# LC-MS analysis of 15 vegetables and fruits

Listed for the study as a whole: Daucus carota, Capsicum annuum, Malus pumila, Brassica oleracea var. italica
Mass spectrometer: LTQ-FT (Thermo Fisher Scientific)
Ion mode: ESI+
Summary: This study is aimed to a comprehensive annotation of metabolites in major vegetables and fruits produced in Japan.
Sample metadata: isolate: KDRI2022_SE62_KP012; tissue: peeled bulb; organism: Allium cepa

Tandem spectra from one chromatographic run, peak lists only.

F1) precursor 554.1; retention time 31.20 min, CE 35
strong (>30%): 425.1
medium (5-30%): 479.1 322.1 407.1 332.0
weak (<5%): 211.0 304.1 463.2

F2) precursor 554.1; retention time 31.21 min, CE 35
strong (>30%): 425.1
medium (5-30%): 479.0 426.1
weak (<5%): 322.0 407.1 332.0 211.0 480.2 536.1 304.1

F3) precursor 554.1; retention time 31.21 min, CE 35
strong (>30%): 427.1 426.1
medium (5-30%): 481.1 425.1 324.0 409.2 480.2 334.1
weak (<5%): 538.2 212.9

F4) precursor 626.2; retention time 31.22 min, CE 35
strong (>30%): 497.2
medium (5-30%): 422.1 405.1 551.2
weak (<5%): 608.2 308.1 319.2 614.1 479.1 404.2

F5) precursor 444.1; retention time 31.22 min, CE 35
strong (>30%): 315.0 251.0 380.1
medium (5-30%): 369.0 425.9
weak (<5%): 362.1 211.0 329.1

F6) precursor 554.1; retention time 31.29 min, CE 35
strong (>30%): 425.1
medium (5-30%): 479.0 463.1 322.1 407.1 332.0
weak (<5%): 211.0 464.2 304.0 536.1

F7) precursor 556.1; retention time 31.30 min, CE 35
strong (>30%): 427.1 426.1
medium (5-30%): 481.1 425.1 409.1 480.1 465.2 334.1
weak (<5%): 324.1 463.0

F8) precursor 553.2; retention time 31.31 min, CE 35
strong (>30%): 463.1
medium (5-30%): 334.1
weak (<5%): 424.2 376.2

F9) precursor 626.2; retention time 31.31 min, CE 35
strong (>30%): 497.1
medium (5-30%): 422.1 551.1 405.2 308.1
weak (<5%): 319.1 608.2 456.2 404.1 479.1

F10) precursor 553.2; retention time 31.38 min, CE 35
strong (>30%): 463.1
medium (5-30%): 334.1
weak (<5%): 424.1 376.1 247.0

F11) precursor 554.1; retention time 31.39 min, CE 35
strong (>30%): 425.1
medium (5-30%): 426.0 479.0 464.1 322.0
weak (<5%): 463.1 407.1 332.0 465.2 480.1

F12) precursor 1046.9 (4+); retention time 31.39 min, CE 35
strong (>30%): 1028.9 1033.1 1359.6
medium (5-30%): 995.2 1340.6 1015.0 1303.1 1334.5 1021.2 1321.7
